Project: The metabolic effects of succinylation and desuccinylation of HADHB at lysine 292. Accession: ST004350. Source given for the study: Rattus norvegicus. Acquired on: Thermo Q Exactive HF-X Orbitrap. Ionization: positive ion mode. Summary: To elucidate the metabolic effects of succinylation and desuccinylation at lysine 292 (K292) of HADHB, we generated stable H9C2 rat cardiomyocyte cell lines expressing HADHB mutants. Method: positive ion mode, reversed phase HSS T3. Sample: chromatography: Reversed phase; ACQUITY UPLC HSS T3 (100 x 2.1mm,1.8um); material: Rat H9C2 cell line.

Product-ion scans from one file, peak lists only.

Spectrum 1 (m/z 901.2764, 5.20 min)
2056.401 / 85
3383.501 / 100

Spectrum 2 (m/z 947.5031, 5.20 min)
723.709 / 100

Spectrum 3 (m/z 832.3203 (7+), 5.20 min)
976.854 / 100
1220.880 / 95
3344.750 / 90

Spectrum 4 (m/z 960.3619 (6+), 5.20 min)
898.090 / 79
1135.923 / 100
1503.184 / 94
2113.732 / 94

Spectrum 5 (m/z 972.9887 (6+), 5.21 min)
547.353 / 100
561.135 / 35
1070.842 / 39
1122.481 / 39
1212.045 / 44
1801.536 / 40

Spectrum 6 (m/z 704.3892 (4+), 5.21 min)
226.156 / 41
243.233 / 35
267.147 / 53
269.701 / 36
286.067 / 41
301.044 / 100
400.292 / 35
537.909 / 37
769.473 / 37
1158.403 / 37
1362.928 / 36

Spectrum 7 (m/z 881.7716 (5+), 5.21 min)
324.146 / 69
342.154 / 78
358.172 / 81
372.186 / 49
373.190 / 72
426.222 / 77
444.230 / 100
471.255 / 56
501.281 / 42
520.249 / 53
543.293 / 68
608.307 / 50
632.333 / 43
707.355 / 51
745.376 / 90
747.368 / 43
755.885 / 45
756.152 / 44
756.398 / 69
756.889 / 37
813.382 / 38
840.436 / 44
858.454 / 60
864.425 / 38
924.427 / 41
968.485 / 38
1311.751 / 45
1385.679 / 40

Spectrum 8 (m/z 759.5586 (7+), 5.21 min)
387.185 / 100
416.036 / 47
1226.625 / 51
2080.842 / 52

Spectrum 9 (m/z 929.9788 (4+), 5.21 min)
292.559 / 24
301.033 / 100
365.427 / 29

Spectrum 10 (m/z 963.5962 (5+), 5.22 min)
359.859 / 83
707.355 / 85
908.259 / 85
1109.554 / 86
1486.249 / 89
2633.275 / 86
3543.850 / 100

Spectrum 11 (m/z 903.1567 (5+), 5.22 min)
427.747 / 88
958.150 / 94
1040.361 / 93
3715.631 / 100

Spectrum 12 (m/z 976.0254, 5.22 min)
418.066 / 80
969.392 / 100

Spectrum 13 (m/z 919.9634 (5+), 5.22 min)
704.375 / 89
1070.917 / 95
1287.659 / 100
1786.608 / 98

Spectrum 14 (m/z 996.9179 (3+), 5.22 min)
217.132 / 62
226.119 / 51
231.121 / 66
232.018 / 43
235.118 / 56
278.248 / 49
301.022 / 100
301.061 / 77
523.269 / 48
867.790 / 48
1557.280 / 47

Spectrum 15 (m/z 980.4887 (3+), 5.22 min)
235.122 / 27
240.135 / 35
248.821 / 27
290.263 / 27
301.027 / 100
460.579 / 24

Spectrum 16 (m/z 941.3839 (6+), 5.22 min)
530.592 / 71
603.297 / 91
808.400 / 78
1382.087 / 79
1571.762 / 93
3166.747 / 100
3188.089 / 90
3885.090 / 92

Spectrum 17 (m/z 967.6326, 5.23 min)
416.219 / 100
443.728 / 65
490.262 / 60
526.755 / 80

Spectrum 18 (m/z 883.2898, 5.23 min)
441.230 / 90
796.878 / 100

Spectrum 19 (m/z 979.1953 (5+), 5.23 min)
513.726 / 97
627.750 / 100

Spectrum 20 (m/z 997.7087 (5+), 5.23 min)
414.103 / 62
420.101 / 57
874.442 / 74
1217.590 / 100
1252.674 / 98
1261.815 / 80
1317.790 / 74
1414.699 / 99
1476.700 / 93
1699.685 / 75
1721.175 / 73
1780.140 / 74
4458.113 / 81

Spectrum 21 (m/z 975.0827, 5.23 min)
535.600 / 100
548.358 / 99
766.002 / 86

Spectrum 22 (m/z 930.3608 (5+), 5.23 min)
361.020 / 75
418.746 / 66
668.333 / 68
696.219 / 77
727.317 / 72
1059.830 / 82
1640.782 / 83
2662.234 / 100
3209.062 / 91

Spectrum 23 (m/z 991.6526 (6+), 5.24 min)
426.213 / 37
444.230 / 100
554.292 / 34
630.290 / 38
634.284 / 40
635.348 / 37
691.334 / 34
731.377 / 60
780.661 / 55
941.465 / 37
993.484 / 47
1199.638 / 50
1372.539 / 45
1576.791 / 47
1668.965 / 56
4267.905 / 50

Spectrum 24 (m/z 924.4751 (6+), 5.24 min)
535.294 / 100
931.833 / 89
1032.909 / 100
1265.963 / 96
1626.816 / 96

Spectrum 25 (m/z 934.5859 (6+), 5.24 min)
478.847 / 75
569.401 / 63
686.327 / 70
797.410 / 61
858.454 / 93
898.465 / 82
925.484 / 77
947.197 / 64
1035.551 / 65
1049.024 / 88
1116.449 / 68
1181.557 / 100
1248.970 / 89
1249.634 / 100
1319.898 / 73
1326.979 / 92
1991.030 / 82
5551.799 / 78

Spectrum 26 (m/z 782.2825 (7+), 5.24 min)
449.687 / 71
836.682 / 75
2911.456 / 100
3221.588 / 91

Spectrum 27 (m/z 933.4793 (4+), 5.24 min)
257.139 / 61
260.144 / 80
267.109 / 52
272.123 / 51
273.123 / 55
274.124 / 76
283.140 / 37
285.130 / 100
301.016 / 51
301.061 / 46
301.151 / 38
324.146 / 73
342.154 / 90
358.172 / 35
372.186 / 38
373.190 / 56
426.213 / 55
444.232 / 97
608.307 / 43
632.333 / 35
646.302 / 36
706.366 / 39
731.377 / 46
745.376 / 54
756.130 / 52
756.376 / 40
756.889 / 36
924.427 / 42

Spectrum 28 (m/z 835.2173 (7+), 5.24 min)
426.213 / 45
444.230 / 100
471.255 / 33
498.247 / 35
501.281 / 33
520.249 / 51
543.293 / 51
575.251 / 38
579.271 / 38
608.307 / 48
685.324 / 37
707.112 / 47
731.122 / 37
745.376 / 33
755.885 / 61
756.376 / 55
796.396 / 35
832.437 / 37
858.454 / 38
940.505 / 37
942.458 / 35
1046.512 / 34
1176.559 / 45
1206.582 / 37
1264.562 / 37
1285.380 / 35
1352.669 / 42
1410.368 / 38

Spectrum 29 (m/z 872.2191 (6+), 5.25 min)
360.131 / 65
431.937 / 71
482.546 / 66
707.476 / 68
712.492 / 65
911.884 / 66
997.564 / 72
1140.581 / 69
1143.357 / 70
1145.019 / 71
1291.736 / 66
1460.748 / 73
2139.950 / 76
2230.392 / 74
2240.376 / 69
2298.280 / 66
2452.146 / 68
2558.462 / 67
3053.743 / 71
3057.551 / 76
3165.026 / 72
3228.863 / 70
3342.052 / 86
3461.955 / 75
3492.108 / 100
4023.332 / 80
4064.464 / 80
4990.760 / 74

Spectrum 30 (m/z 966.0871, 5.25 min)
755.505 / 100

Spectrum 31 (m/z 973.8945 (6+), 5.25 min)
547.353 / 100
548.358 / 32
579.406 / 31
935.754 / 29
3156.252 / 37

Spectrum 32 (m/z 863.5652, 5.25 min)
462.772 / 89
787.662 / 100

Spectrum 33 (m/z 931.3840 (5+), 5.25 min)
327.167 / 81
368.620 / 80
934.649 / 92
1092.339 / 98
1322.682 / 100

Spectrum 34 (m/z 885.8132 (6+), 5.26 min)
387.185 / 100
484.246 / 68
813.432 / 75
1272.419 / 75
1451.918 / 66
2260.085 / 70
3285.333 / 78
4538.757 / 90

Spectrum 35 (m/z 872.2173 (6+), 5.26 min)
501.293 / 82
568.644 / 75
660.592 / 80
2142.929 / 79
2151.581 / 100
2304.442 / 87
3516.605 / 93
5058.819 / 89

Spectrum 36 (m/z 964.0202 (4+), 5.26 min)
301.050 / 100
1167.814 / 47
2665.038 / 58

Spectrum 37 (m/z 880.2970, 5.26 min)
411.160 / 47
426.213 / 69
444.230 / 96
514.263 / 38
520.249 / 63
523.256 / 38
543.306 / 48
608.307 / 100
683.326 / 41
707.355 / 42
731.377 / 84
731.610 / 46
745.398 / 77
749.126 / 53
755.885 / 63
756.130 / 45
756.644 / 56
759.377 / 41
796.347 / 55
797.386 / 45
813.432 / 44
858.454 / 81

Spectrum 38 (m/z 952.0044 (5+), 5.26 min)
338.394 / 15
348.073 / 26
387.520 / 14
525.368 / 100
526.366 / 22
1445.761 / 18
1602.784 / 19
4325.654 / 21
4343.115 / 21

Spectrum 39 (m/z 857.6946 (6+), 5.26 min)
413.173 / 78
717.067 / 89
1024.514 / 91
2793.252 / 100

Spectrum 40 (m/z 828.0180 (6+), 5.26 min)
509.156 / 68
1476.152 / 74
4536.460 / 100

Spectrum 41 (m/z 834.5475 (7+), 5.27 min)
444.230 / 88
528.277 / 42
608.307 / 74
608.822 / 44
609.307 / 58
614.359 / 41
644.313 / 39
698.354 / 48
756.130 / 74
756.376 / 83
781.411 / 51
813.407 / 45
858.454 / 100
941.434 / 59
1077.569 / 55
1086.972 / 62
1200.576 / 69
1505.188 / 53
2881.502 / 46

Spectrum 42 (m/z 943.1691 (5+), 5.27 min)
448.808 / 74
806.675 / 85
910.467 / 100
1492.729 / 100

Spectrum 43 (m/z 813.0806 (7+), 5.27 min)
629.764 / 82
645.773 / 100
760.929 / 97

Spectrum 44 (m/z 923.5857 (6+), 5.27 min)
448.645 / 87
661.705 / 86
724.713 / 86
833.444 / 94
901.770 / 90
3277.262 / 100

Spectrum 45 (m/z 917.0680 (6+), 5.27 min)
482.262 / 83
497.782 / 76
1131.865 / 84
2534.733 / 100
4635.808 / 94

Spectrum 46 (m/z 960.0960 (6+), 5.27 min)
537.481 / 80
865.763 / 84
1038.598 / 89
1073.971 / 91
1196.567 / 100
1672.191 / 85

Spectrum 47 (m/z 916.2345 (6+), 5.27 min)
541.909 / 76
672.432 / 79
1228.888 / 100
1306.108 / 79
4366.871 / 91
5093.763 / 98

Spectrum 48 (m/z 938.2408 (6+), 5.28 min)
508.922 / 79
768.146 / 72
1589.776 / 100
4300.718 / 99
5047.636 / 95

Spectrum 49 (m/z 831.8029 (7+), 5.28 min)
661.176 / 29
833.470 / 100
859.318 / 26
888.460 / 30
1063.693 / 30
1590.729 / 27
5110.978 / 34
5428.658 / 40

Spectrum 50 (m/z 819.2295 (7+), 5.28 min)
964.775 / 89
1824.156 / 88
2834.917 / 100
3968.022 / 93
4739.156 / 90

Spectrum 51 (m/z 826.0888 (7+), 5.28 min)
586.599 / 85
834.452 / 99
1028.433 / 100
1038.167 / 88
